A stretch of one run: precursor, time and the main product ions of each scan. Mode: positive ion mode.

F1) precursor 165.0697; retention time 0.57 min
165.069 / 100
121.105 / 3

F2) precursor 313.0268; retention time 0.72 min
313.025 / 100
233.069 / 61
251.079 / 52
207.053 / 7
231.053 / 3
163.027 / 3
181.037 / 1
253.120 / 1
274.093 / 1
189.042 / 1

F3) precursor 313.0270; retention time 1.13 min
313.025 / 100
233.069 / 56
251.079 / 47
207.053 / 9
295.131 / 4
231.053 / 3
163.027 / 3
213.086 / 2
227.103 / 2
267.131 / 2

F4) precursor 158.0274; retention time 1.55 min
158.027 / 100
130.065 / 2
140.070 / 1
112.075 / 1
98.060 / 1
112.111 / 1
112.021 / 1
113.029 / 1

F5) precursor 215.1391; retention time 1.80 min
198.112 / 100
86.096 / 56
215.142 / 56
139.072 / 11
169.133 / 9
116.070 / 6
130.049 / 5
169.096 / 3
151.072 / 3
72.080 / 2

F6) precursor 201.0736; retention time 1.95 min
201.073 / 100
177.069 / 1
173.095 / 1
183.079 / 1
145.101 / 1
126.091 / 1
173.059 / 1
159.080 / 1
159.116 / 1

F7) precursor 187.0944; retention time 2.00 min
187.094 / 100
145.133 / 22
128.107 / 12
86.096 / 6
169.133 / 1

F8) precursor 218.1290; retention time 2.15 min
218.130 / 100
56.049 / 74
97.076 / 42
187.086 / 34
159.091 / 26
125.070 / 23
99.091 / 20
158.117 / 19
177.102 / 5
146.060 / 5

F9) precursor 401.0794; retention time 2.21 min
401.078 / 100
321.121 / 88
322.125 / 10
277.095 / 6
233.069 / 2
251.080 / 1

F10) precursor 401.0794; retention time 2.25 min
401.078 / 100
321.121 / 91
322.124 / 10
277.095 / 7
233.069 / 2
251.079 / 1

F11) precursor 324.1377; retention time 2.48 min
324.140 / 100
307.110 / 82
190.143 / 49
175.086 / 47
174.058 / 45
106.065 / 44
279.115 / 33
189.069 / 31
160.042 / 27
151.086 / 22

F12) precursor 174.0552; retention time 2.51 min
174.055 / 100
146.060 / 48

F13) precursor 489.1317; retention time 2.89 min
489.130 / 100
409.174 / 35
410.177 / 5
365.147 / 3
277.095 / 2
321.121 / 1
233.069 / 1
303.111 / 1
251.079 / 1

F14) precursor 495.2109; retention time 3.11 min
477.179 / 100
156.075 / 60
267.108 / 49
116.070 / 48
317.111 / 40
84.080 / 40
354.119 / 39
478.175 / 39
130.086 / 37
236.267 / 36

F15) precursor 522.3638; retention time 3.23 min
152.143 / 100
153.146 / 20
135.116 / 18
136.120 / 4

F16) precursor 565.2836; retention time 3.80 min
565.281 / 100

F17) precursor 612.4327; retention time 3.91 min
214.215 / 100
162.048 / 53
565.344 / 36
566.929 / 34
455.296 / 28
174.962 / 27
161.024 / 27
364.964 / 26
94.920 / 25
296.286 / 25

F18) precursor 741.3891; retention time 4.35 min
741.385 / 100

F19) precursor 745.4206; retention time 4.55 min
745.417 / 100
745.530 / 4
745.584 / 4

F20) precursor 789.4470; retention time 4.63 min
789.442 / 100
789.566 / 4
789.624 / 3

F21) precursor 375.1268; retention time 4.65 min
375.124 / 100
303.177 / 1

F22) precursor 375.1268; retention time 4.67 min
375.161 / 100
375.131 / 80
375.197 / 12
374.232 / 3
374.192 / 2

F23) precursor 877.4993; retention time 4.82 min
877.495 / 100
877.708 / 3

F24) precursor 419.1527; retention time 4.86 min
419.147 / 100
419.186 / 16

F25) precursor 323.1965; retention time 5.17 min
323.199 / 100
291.170 / 8
305.191 / 6
287.998 / 5
126.091 / 5
308.067 / 4
101.059 / 3
172.123 / 3
103.870 / 3
110.098 / 2

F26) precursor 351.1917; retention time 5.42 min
319.175 / 100
333.182 / 64
323.090 / 34
301.165 / 23
121.039 / 17
319.061 / 16
137.046 / 12
333.218 / 10
115.074 / 10
209.127 / 8

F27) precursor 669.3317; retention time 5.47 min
669.314 / 100
669.399 / 39

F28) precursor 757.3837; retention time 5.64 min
757.377 / 100

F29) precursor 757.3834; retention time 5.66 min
84.161 / 100

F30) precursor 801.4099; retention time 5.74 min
801.396 / 100
801.669 / 3

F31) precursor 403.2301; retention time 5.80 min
403.232 / 100
331.208 / 26
345.187 / 3
331.176 / 1

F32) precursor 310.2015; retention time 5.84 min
85.028 / 100

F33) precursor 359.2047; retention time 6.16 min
359.205 / 100
359.169 / 24

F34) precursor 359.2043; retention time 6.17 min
359.204 / 100
344.088 / 1

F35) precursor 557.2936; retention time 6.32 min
557.291 / 100
61.995 / 1

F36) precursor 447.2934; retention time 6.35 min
447.295 / 100
447.218 / 15

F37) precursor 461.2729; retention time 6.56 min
461.276 / 100
389.250 / 20
403.230 / 2

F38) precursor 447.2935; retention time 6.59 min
447.292 / 100
446.280 / 20

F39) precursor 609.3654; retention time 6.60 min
484.278 / 100
609.371 / 39
359.196 / 29
191.923 / 4
116.990 / 3
463.497 / 3
60.993 / 3
212.233 / 3
394.205 / 3
149.988 / 3

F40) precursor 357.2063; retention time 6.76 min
164.070 / 100
329.206 / 42
194.117 / 38
315.176 / 38
225.139 / 33
325.070 / 33
283.145 / 30
211.124 / 26
325.176 / 25
297.182 / 22

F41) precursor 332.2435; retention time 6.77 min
88.075 / 100

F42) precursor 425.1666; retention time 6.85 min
207.091 / 100
192.081 / 41
235.098 / 34
407.200 / 30
379.276 / 30

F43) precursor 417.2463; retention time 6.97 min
417.251 / 100
417.208 / 44

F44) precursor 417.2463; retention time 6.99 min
417.249 / 100
417.209 / 22

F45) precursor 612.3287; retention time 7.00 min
344.148 / 100
469.232 / 19
427.221 / 18
326.137 / 18
302.138 / 17
409.211 / 15
612.325 / 13
451.222 / 7
362.159 / 5
423.224 / 5

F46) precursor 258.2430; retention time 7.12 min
258.242 / 100
214.041 / 1
238.041 / 1
242.036 / 1
228.057 / 1

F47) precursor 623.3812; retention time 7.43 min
498.296 / 100
373.210 / 30
394.438 / 6
447.777 / 6
407.348 / 6
218.130 / 5

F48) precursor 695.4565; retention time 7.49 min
695.453 / 100

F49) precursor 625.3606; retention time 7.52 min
500.301 / 100
499.298 / 46
374.214 / 21
375.217 / 19
373.211 / 9
498.294 / 8

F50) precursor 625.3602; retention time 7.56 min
500.301 / 100
499.298 / 44
374.214 / 20
375.217 / 18
373.211 / 9
498.295 / 9
318.189 / 1

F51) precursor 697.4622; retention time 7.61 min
697.458 / 100
696.456 / 47
697.609 / 3

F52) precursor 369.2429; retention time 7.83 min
369.245 / 100
323.236 / 43
147.080 / 35
173.096 / 27
351.230 / 19
121.065 / 18
333.219 / 11
209.153 / 10
235.169 / 10
159.080 / 10

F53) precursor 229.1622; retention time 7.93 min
229.162 / 100
123.117 / 1
179.180 / 1
187.112 / 1
173.097 / 1
201.127 / 1
211.114 / 1

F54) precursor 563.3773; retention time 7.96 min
563.374 / 100
561.358 / 1

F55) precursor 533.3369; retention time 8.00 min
475.282 / 100
66.054 / 65
141.054 / 62
300.060 / 61
182.165 / 58
135.043 / 57
60.086 / 54

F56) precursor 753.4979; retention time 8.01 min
753.495 / 100

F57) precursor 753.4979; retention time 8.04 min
753.494 / 100
753.663 / 3
753.615 / 3

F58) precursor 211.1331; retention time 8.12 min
211.132 / 100
211.054 / 65
211.074 / 11
210.044 / 1

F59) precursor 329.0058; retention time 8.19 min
98.984 / 100
174.992 / 17
176.989 / 9
116.994 / 7
311.203 / 1
252.998 / 1
140.011 / 1

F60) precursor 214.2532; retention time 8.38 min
214.253 / 100

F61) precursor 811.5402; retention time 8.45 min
811.535 / 100
811.666 / 3
811.723 / 3

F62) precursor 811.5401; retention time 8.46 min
811.537 / 100
811.667 / 4

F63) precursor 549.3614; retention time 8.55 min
549.358 / 100
548.344 / 10

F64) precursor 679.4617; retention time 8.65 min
679.459 / 100
679.603 / 3

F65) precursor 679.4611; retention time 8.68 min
679.459 / 100

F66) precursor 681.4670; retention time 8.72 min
681.464 / 100
680.461 / 48

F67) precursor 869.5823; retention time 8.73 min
869.578 / 100

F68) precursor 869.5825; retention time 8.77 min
869.578 / 100
869.721 / 4
869.786 / 4

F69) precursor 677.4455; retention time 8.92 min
677.443 / 100

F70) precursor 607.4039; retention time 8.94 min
607.401 / 100

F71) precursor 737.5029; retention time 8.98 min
737.500 / 100

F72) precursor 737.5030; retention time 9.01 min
737.500 / 100

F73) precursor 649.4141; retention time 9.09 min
649.412 / 100

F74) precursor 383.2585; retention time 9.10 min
383.262 / 100
351.233 / 11
147.081 / 8
199.113 / 7
213.128 / 7
365.247 / 7

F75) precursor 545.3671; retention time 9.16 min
545.365 / 100
503.318 / 1

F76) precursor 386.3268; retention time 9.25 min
88.075 / 100
386.330 / 82
325.273 / 61
106.086 / 29
368.314 / 18
368.221 / 4

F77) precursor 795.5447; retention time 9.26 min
795.542 / 100
795.724 / 3

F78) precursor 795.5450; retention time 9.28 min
795.542 / 100

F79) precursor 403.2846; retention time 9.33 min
385.273 / 100
353.247 / 67
403.286 / 60
335.236 / 57
109.064 / 32
97.064 / 29
367.261 / 21
325.251 / 18
177.126 / 14
317.225 / 11

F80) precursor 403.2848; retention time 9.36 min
403.291 / 100
385.273 / 72
353.246 / 38
335.236 / 35
109.064 / 24
97.064 / 20
367.262 / 12
343.265 / 10
325.251 / 10
177.127 / 8

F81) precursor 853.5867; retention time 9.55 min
853.582 / 100
853.787 / 3
853.723 / 3

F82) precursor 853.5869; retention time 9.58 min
853.583 / 100
853.722 / 4
853.787 / 4

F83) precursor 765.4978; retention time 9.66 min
765.494 / 100

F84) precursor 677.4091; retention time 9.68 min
677.406 / 100
677.551 / 3

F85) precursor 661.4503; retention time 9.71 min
661.447 / 100
619.396 / 1

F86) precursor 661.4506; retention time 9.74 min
661.448 / 100
619.404 / 1

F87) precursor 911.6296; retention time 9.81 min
911.624 / 100
911.850 / 3

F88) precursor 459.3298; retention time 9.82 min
459.328 / 100

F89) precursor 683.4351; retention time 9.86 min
683.432 / 100
683.531 / 3
683.578 / 3

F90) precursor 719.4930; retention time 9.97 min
719.489 / 100
719.647 / 4

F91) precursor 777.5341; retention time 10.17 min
777.531 / 100
391.156 / 3

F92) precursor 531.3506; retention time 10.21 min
531.339 / 100
531.487 / 5

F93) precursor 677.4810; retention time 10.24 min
677.479 / 100
677.622 / 3

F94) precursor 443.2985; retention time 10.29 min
443.286 / 100
443.332 / 61

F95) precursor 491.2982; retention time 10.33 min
491.296 / 100
364.093 / 1

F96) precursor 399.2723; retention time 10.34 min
399.270 / 100
399.307 / 12

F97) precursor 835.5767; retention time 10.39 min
835.572 / 100

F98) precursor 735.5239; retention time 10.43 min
735.520 / 100

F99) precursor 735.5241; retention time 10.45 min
735.521 / 100

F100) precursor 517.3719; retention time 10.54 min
517.369 / 100
516.354 / 16

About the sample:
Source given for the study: environmental samples
MS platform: LTQ Orbitrap Elite
Preparation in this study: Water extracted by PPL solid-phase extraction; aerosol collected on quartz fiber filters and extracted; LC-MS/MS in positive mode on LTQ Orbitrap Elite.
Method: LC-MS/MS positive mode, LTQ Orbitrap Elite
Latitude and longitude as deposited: 32.55 N, 117.08 W
Material: seawater or river water
Extract: PPL solid-phase extraction
Site: Tijuana River
Setting: river water (Tijuana River)
Dataset: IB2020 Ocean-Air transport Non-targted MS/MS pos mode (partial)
